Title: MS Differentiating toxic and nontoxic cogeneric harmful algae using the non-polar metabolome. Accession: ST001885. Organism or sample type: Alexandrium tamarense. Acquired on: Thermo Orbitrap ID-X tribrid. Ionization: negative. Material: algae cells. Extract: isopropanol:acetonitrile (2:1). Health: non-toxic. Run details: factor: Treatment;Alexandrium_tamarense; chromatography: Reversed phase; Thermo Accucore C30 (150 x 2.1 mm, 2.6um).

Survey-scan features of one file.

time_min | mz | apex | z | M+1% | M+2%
1.74 | 863.426 | 2.6e5 | 1 | 65 | -
1.74 | 608.243 | 2.4e5 | 1 | 33 | -
1.74 | 774.452 | 2.3e5 | 1 | 44 | -
1.74 | 863.499 | 1.9e5 | 1 | 36 | -
1.74 | 573.283 | 1.8e5 | - | - | -
1.74 | 712.271 | 1.3e5 | - | - | -
1.74 | 718.417 | 1.1e5 | - | - | -
1.75 | 717.349 | 2.1e5 | 1 | 55 | -
1.75 | 711.267 | 1.7e5 | - | - | -
1.75 | 393.172 | 1.4e5 | - | - | -
1.75 | 1025.524 | 1.3e5 | - | - | -
1.75 | 665.354 | 1.0e5 | - | - | -
1.76 | 297.244 | 3.4e5 | 1 | 20 | -
1.76 | 692.352 | 1.9e5 | - | - | -
1.76 | 201.802 | 1.7e5 | - | - | -
1.76 | 499.269 | 1.7e5 | - | - | -
1.76 | 789.483 | 1.4e5 | - | - | -
1.76 | 1059.494 | 1.3e5 | 1 | 94 | -
1.76 | 399.254 | 1.3e5 | - | - | -
1.76 | 977.512 | 1.1e5 | - | - | -
1.76 | 529.306 | 9.9e4 | - | - | -
1.76 | 1041.519 | 9.5e4 | - | - | -
1.77 | 199.805 | 5.4e5 | - | - | -
1.77 | 423.194 | 1.1e5 | - | - | -
1.77 | 455.014 | 9.8e4 | - | - | -
1.77 | 519.027 | 9.4e4 | - | - | -
1.77 | 204.989 | 9.2e4 | - | - | -
1.78 | 250.145 | 1.6e5 | - | - | -
1.78 | 642.386 | 1.4e5 | 1 | 49 | -
1.78 | 173.436 | 1.3e5 | - | - | -
1.78 | 373.010 | 1.2e5 | - | - | -
1.78 | 707.365 | 1.1e5 | - | - | -
1.78 | 1053.510 | 1.1e5 | - | - | -
1.78 | 170.833 | 1.1e5 | - | - | -
1.78 | 160.842 | 9.1e4 | - | - | -
1.79 | 691.349 | 3.8e5 | - | - | -
1.79 | 837.431 | 2.8e5 | 1 | 52 | -
1.79 | 392.247 | 2.3e5 | - | - | -
1.79 | 558.364 | 1.2e5 | - | - | -
1.79 | 423.007 | 1.2e5 | - | - | -
